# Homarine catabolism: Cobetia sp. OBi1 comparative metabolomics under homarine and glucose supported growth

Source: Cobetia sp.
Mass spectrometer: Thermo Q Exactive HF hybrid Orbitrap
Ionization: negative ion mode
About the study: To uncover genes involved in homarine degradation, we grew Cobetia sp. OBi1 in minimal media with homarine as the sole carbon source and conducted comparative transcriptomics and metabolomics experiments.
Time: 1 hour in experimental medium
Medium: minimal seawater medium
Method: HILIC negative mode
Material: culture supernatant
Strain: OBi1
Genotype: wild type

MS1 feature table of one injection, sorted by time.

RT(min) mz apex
5.03 163.062 4.6e5
5.03 68.013 4.4e5
5.03 136.051 4.4e5
5.03 148.051 4.4e5
5.03 105.045 4.3e5
5.03 130.040 4.2e5
5.03 121.051 4.2e5
5.03 123.055 4.1e5
5.03 81.045 4.0e5
5.03 110.035 4.0e5
5.03 111.055 3.7e5
5.03 159.067 3.6e5
5.03 150.067 3.3e5
5.03 134.035 3.1e5
5.03 186.078 3.1e5
5.03 82.029 3.1e5
5.03 157.051 3.0e5
5.03 95.024 2.8e5
5.03 118.040 2.4e5
5.03 138.067 2.4e5
5.03 124.051 2.2e5
5.03 162.067 2.0e5
5.03 67.029 2.0e5
5.03 175.062 1.8e5
5.03 189.078 1.6e5
5.03 96.008 1.0e5
5.03 253.087 9.8e4
5.03 188.093 6.7e4
5.03 141.937 6.0e4
5.03 229.026 5.6e4
5.05 61.998 1.4e5
5.05 283.630 7.8e4
5.05 474.287 6.0e4
5.08 123.901 8.3e4
5.08 258.922 8.0e4
5.10 299.092 7.9e4
5.11 92.024 3.7e5
5.11 84.008 2.4e5
5.11 139.975 5.3e4
5.13 239.096 1.1e5
